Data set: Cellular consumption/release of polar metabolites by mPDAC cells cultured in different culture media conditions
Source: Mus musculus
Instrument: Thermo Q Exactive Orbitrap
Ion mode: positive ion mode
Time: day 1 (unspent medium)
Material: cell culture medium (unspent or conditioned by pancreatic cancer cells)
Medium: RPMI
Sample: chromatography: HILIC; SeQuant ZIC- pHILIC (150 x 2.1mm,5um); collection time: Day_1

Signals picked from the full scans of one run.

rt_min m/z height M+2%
3.55 246.156 3.1e5 -
3.55 176.113 2.9e5 -
3.55 174.117 2.8e5 -
3.55 173.102 2.8e5 -
3.55 215.100 2.6e5 -
3.55 80.050 2.4e5 -
3.55 92.089 2.3e5 -
3.55 293.157 2.1e5 -
3.55 235.119 1.7e5 -
3.55 119.061 1.7e5 -
3.55 145.097 1.6e5 -
3.55 124.077 1.5e5 -
3.55 173.137 1.5e5 -
3.55 196.091 1.5e5 -
3.55 174.113 1.4e5 -
3.55 307.128 1.4e5 -
3.55 159.610 1.3e5 -
3.55 218.139 1.3e5 -
3.55 335.063 1.2e5 -
3.55 189.149 1.2e5 -
3.55 146.713 1.2e5 -
3.55 384.582 1.1e5 -
3.55 360.180 1.1e5 -
3.55 250.192 1.0e5 -
3.55 202.108 9.5e4 -
3.55 173.117 9.3e4 -
3.55 259.191 9.3e4 -
3.55 245.195 9.3e4 -
3.55 287.221 9.2e4 -
3.55 81.563 9.0e4 -
3.55 570.458 8.9e4 -
3.55 232.647 8.3e4 -
3.55 168.775 7.1e4 -
3.55 99.431 7.0e4 -
3.55 102.128 6.5e4 -
3.57 129.064 3.2e5 -
3.57 129.093 2.7e5 -
3.57 170.093 2.6e5 -
3.57 250.988 1.5e5 -
3.57 140.071 1.5e5 -
3.57 228.124 9.3e4 -
3.57 468.390 8.5e4 -
3.57 173.129 8.3e4 -
3.59 144.066 2.6e5 -
3.59 180.066 1.4e5 -
3.59 263.097 1.2e5 -
3.59 200.084 9.1e4 -
3.59 388.343 8.5e4 -
3.61 158.093 3.0e5 -
3.61 195.067 1.6e5 -
3.61 191.092 1.2e5 -
3.61 209.122 9.9e4 -
3.61 194.049 4.9e4 -
3.61 198.124 4.2e4 -
3.63 166.087 1.3e5 -
3.63 321.145 5.9e4 -
3.63 200.129 5.4e4 -
3.63 785.691 4.3e4 -
3.65 233.915 3.9e5 94
3.65 315.113 1.9e5 -
3.65 105.954 1.1e5 -
3.65 200.076 6.9e4 -
3.65 262.125 6.8e4 -
3.65 260.128 5.4e4 -
3.65 145.980 5.3e4 -
3.65 89.079 4.9e4 -
3.65 149.083 4.5e4 -
3.67 134.081 1.8e5 -
3.67 174.105 8.1e4 -
3.67 424.118 5.0e4 -
3.67 143.155 4.7e4 -
3.69 247.108 2.2e5 -
3.69 276.145 1.7e5 -
3.69 237.912 8.8e4 -
3.69 232.155 7.8e4 -
3.69 206.123 5.8e4 -
3.69 220.109 5.3e4 -
3.69 214.100 5.0e4 -
3.69 141.066 4.0e4 -
3.71 399.028 9.8e4 -
3.71 156.139 4.3e4 -
3.73 353.267 1.4e5 -
3.73 348.311 9.5e4 -
3.73 381.298 9.0e4 -
3.73 376.343 6.0e4 -
3.73 540.536 4.0e4 -
3.73 331.285 4.0e4 -
3.75 188.129 2.6e5 -
3.75 220.064 1.7e5 -
3.77 146.102 1.5e5 -
3.77 357.070 7.0e4 -
3.77 238.200 4.3e4 -
3.77 163.076 4.1e4 -
3.77 253.129 4.1e4 -
3.79 147.077 1.6e5 -
3.79 151.053 1.0e5 -
3.79 270.155 9.1e4 -
3.79 142.123 6.2e4 -
3.79 197.104 5.7e4 -
3.79 147.094 4.4e4 -
3.81 148.043 3.0e5 -
3.81 170.118 1.5e5 -
3.81 132.075 5.7e4 -
3.81 201.124 5.3e4 -
3.81 146.093 4.7e4 -
3.83 104.075 5.2e4 -
3.86 405.200 6.1e4 -
3.86 342.172 5.8e4 -
3.86 158.118 5.3e4 -
3.88 252.110 1.3e5 -
3.88 120.056 5.5e4 -
3.90 140.048 5.9e4 -
3.90 224.133 4.5e4 -
3.92 207.107 1.1e5 -
3.92 187.112 1.0e5 -
3.92 136.062 6.7e4 -
3.96 282.192 1.0e5 -
3.96 159.086 9.5e4 -
3.96 103.087 6.0e4 -
3.96 380.088 5.8e4 -
3.98 133.107 9.4e4 -
3.98 195.088 6.4e4 -
3.98 226.075 5.1e4 -
3.98 104.067 4.6e4 -
3.98 250.178 4.1e4 -
4.00 180.124 1.3e5 -
4.00 244.168 1.3e5 -
4.00 128.073 5.5e4 -
4.00 138.092 4.8e4 -
4.02 281.114 1.7e5 -
4.02 159.555 9.3e4 -
4.02 212.150 5.9e4 -
4.02 224.092 5.0e4 -
4.04 170.069 1.8e5 -
4.04 247.075 1.5e5 -
4.04 170.096 1.5e5 -
4.04 245.068 1.0e5 -
4.04 520.510 7.3e4 -
4.04 159.615 6.5e4 -
4.04 153.068 6.0e4 -
4.04 147.086 6.0e4 -
4.04 250.890 5.9e4 -
4.04 335.098 5.8e4 -
4.04 604.385 4.1e4 -
4.06 135.064 1.9e5 -
4.06 170.058 1.9e5 -
4.06 170.106 1.3e5 -
4.06 424.112 1.1e5 -
4.06 163.089 7.4e4 -
4.06 159.499 6.8e4 -
4.06 865.309 6.8e4 -
4.06 586.857 6.3e4 -
4.06 128.709 5.4e4 -
4.06 332.150 5.2e4 -
4.06 115.991 5.1e4 -
4.06 249.135 5.0e4 -
4.06 188.494 4.8e4 -
4.06 125.108 4.4e4 -
4.06 136.105 4.3e4 -
4.08 130.098 4.2e5 -
4.08 273.059 3.6e5 -
4.08 347.141 2.4e5 -
4.08 424.364 9.7e4 -
4.08 233.092 7.0e4 -
4.08 346.145 6.9e4 -
4.08 188.445 6.2e4 -
4.08 173.117 6.0e4 -
4.08 133.063 5.7e4 -
4.08 256.175 5.4e4 -
4.08 294.449 5.2e4 -
4.08 213.094 5.2e4 -
4.08 162.562 5.2e4 -
4.08 437.020 5.1e4 -
4.08 256.782 5.1e4 -
4.08 184.731 5.1e4 -
4.08 104.427 5.0e4 -
4.08 130.864 4.7e4 -
4.08 232.649 4.6e4 -
4.08 287.220 4.6e4 -
4.08 320.609 4.5e4 -
4.08 115.618 4.5e4 -
4.08 136.097 4.3e4 -
4.08 176.484 4.3e4 -
4.08 155.740 4.3e4 -
4.08 115.994 4.3e4 -
4.10 171.079 4.4e5 -
4.10 195.082 3.7e5 -
4.10 136.043 2.2e5 -
4.10 124.076 2.0e5 -
4.10 132.102 1.7e5 -
4.10 159.558 1.3e5 -
4.10 119.072 1.3e5 -
4.10 638.234 1.3e5 -
4.10 194.103 8.4e4 -
4.10 221.142 8.4e4 -
4.10 135.115 7.8e4 -
4.10 662.513 7.3e4 -
4.10 424.007 7.1e4 -
4.10 469.812 6.4e4 -
4.10 294.446 6.1e4 -
